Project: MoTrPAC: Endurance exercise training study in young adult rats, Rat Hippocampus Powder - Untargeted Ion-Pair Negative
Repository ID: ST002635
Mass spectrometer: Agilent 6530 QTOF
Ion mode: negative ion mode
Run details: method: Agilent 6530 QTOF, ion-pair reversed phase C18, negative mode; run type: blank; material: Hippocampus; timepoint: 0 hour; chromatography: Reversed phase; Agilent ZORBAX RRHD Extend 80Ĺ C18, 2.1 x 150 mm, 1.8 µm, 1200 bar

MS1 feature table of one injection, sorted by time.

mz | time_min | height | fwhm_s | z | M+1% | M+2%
652.907 | 6.77 | 9.7e2 | 11 | - | - | -
502.930 | 6.77 | 9.7e2 | 9 | - | - | -
560.942 | 6.77 | 9.6e2 | 26 | - | - | -
766.931 | 6.77 | 8.9e2 | 13 | - | - | -
116.972 | 6.77 | 8.9e2 | 30 | - | - | -
806.915 | 6.77 | 8.7e2 | 10 | - | - | -
730.956 | 6.77 | 7.6e2 | 13 | - | - | -
816.896 | 6.77 | 7.1e2 | 9 | - | - | -
722.948 | 6.79 | 2.0e3 | 38 | - | - | -
558.959 | 6.79 | 1.8e3 | 14 | - | - | -
347.012 | 6.79 | 1.8e3 | 16 | - | - | -
658.933 | 6.79 | 1.5e3 | 24 | - | - | -
494.933 | 6.79 | 1.3e3 | 37 | - | - | -
782.929 | 6.79 | 1.2e3 | 54 | - | - | -
728.962 | 6.79 | 1.2e3 | 24 | - | - | -
540.923 | 6.79 | 1.1e3 | 18 | - | - | -
822.938 | 6.79 | 1.1e3 | 9 | - | - | -
334.978 | 6.79 | 1.0e3 | 50 | - | - | -
543.007 | 6.79 | 9.2e2 | 40 | - | - | -
794.970 | 6.79 | 8.0e2 | 8 | - | - | -
580.918 | 6.79 | 6.9e2 | 8 | - | - | -
582.962 | 6.81 | 1.7e3 | 12 | - | - | -
656.954 | 6.81 | 1.3e3 | 10 | - | - | -
534.927 | 6.81 | 1.2e3 | 8 | - | - | -
438.969 | 6.81 | 9.4e2 | 15 | - | - | -
734.902 | 6.81 | 9.0e2 | 8 | - | - | -
830.941 | 6.81 | 9.0e2 | 14 | - | - | -
470.912 | 6.81 | 8.6e2 | 5 | - | - | -
614.976 | 6.81 | 8.3e2 | 18 | - | - | -
588.007 | 6.82 | 1.5e3 | 44 | - | - | -
638.968 | 6.82 | 1.2e3 | 18 | - | - | -
742.912 | 6.82 | 1.2e3 | 50 | - | - | -
708.932 | 6.82 | 1.1e3 | 16 | - | - | -
629.998 | 6.82 | 9.3e2 | 16 | - | - | -
674.936 | 6.82 | 9.2e2 | 11 | - | - | -
114.935 | 6.82 | 8.1e2 | 19 | - | - | -
605.976 | 6.82 | 8.0e2 | 9 | - | - | -
886.945 | 6.82 | 7.6e2 | 12 | - | - | -
668.925 | 6.82 | 6.8e2 | 9 | - | - | -
616.947 | 6.84 | 1.7e3 | 8 | - | - | -
764.943 | 6.84 | 1.2e3 | 51 | - | - | -
906.917 | 6.84 | 7.7e2 | 8 | - | - | -
131.945 | 6.86 | 1.6e3 | 39 | - | - | -
599.956 | 6.86 | 1.1e3 | 14 | - | - | -
580.930 | 6.86 | 1.1e3 | 9 | - | - | -
736.888 | 6.86 | 9.6e2 | 27 | - | - | -
864.929 | 6.86 | 9.3e2 | 28 | - | - | -
718.891 | 6.86 | 9.0e2 | 13 | - | - | -
408.982 | 6.86 | 9.0e2 | 55 | - | - | -
840.922 | 6.86 | 8.6e2 | 13 | - | - | -
612.893 | 6.86 | 8.0e2 | 12 | - | - | -
758.928 | 6.86 | 8.0e2 | 17 | - | - | -
670.009 | 6.86 | 6.9e2 | 9 | - | - | -
618.922 | 6.87 | 1.9e3 | 75 | - | - | -
700.929 | 6.87 | 1.8e3 | 28 | - | - | -
574.950 | 6.87 | 1.0e3 | 15 | - | - | -
507.003 | 6.87 | 9.2e2 | 7 | - | - | -
532.921 | 6.87 | 8.2e2 | 12 | - | - | -
798.919 | 6.87 | 7.9e2 | 14 | - | - | -
770.951 | 6.87 | 7.4e2 | 9 | - | - | -
788.951 | 6.89 | 1.3e3 | 58 | - | - | -
400.977 | 6.89 | 1.2e3 | 16 | - | - | -
634.913 | 6.89 | 1.1e3 | 12 | - | - | -
258.991 | 6.89 | 1.1e3 | 13 | - | - | -
436.944 | 6.89 | 8.2e2 | 15 | - | - | -
730.965 | 6.89 | 7.8e2 | 6 | - | - | -
846.935 | 6.89 | 7.6e2 | 49 | - | - | -
538.934 | 6.89 | 7.6e2 | 6 | - | - | -
514.960 | 6.89 | 6.6e2 | 17 | - | - | -
305.023 | 6.91 | 1.7e3 | 25 | - | - | -
236.971 | 6.91 | 1.5e3 | 35 | - | - | -
804.955 | 6.91 | 1.1e3 | 25 | - | - | -
707.961 | 6.91 | 7.3e2 | 7 | - | - | -
636.892 | 6.92 | 9.3e2 | 14 | - | - | -
631.026 | 6.92 | 7.2e2 | 6 | - | - | -
616.922 | 6.94 | 1.7e3 | 12 | - | - | -
549.024 | 6.94 | 1.2e3 | 11 | - | - | -
510.940 | 6.94 | 1.2e3 | 14 | - | - | -
627.011 | 6.94 | 1.1e3 | 9 | - | - | -
842.913 | 6.94 | 8.7e2 | 16 | - | - | -
870.955 | 6.94 | 8.5e2 | 23 | - | - | -
690.956 | 6.94 | 7.5e2 | 9 | - | - | -
625.009 | 6.94 | 7.1e2 | 11 | - | - | -
816.909 | 6.94 | 6.6e2 | 18 | - | - | -
424.001 | 6.96 | 1.8e3 | 40 | - | - | -
666.939 | 6.96 | 1.2e3 | 19 | - | - | -
634.878 | 6.96 | 9.1e2 | 13 | - | - | -
635.003 | 6.96 | 8.4e2 | 15 | - | - | -
525.963 | 6.96 | 7.6e2 | 10 | - | - | -
818.896 | 6.96 | 7.6e2 | 9 | - | - | -
456.996 | 6.97 | 1.7e3 | 47 | - | - | -
726.940 | 6.97 | 6.6e2 | 17 | - | - | -
614.926 | 6.99 | 9.4e2 | 24 | - | - | -
572.989 | 7.01 | 1.2e3 | 74 | - | - | -
425.033 | 7.01 | 8.7e2 | 19 | - | - | -
601.925 | 7.01 | 8.5e2 | 7 | - | - | -
684.923 | 7.01 | 7.5e2 | 4 | - | - | -
456.937 | 7.01 | 7.4e2 | 7 | - | - | -
751.006 | 7.01 | 7.0e2 | 9 | - | - | -
620.999 | 7.02 | 1.2e3 | 38 | - | - | -
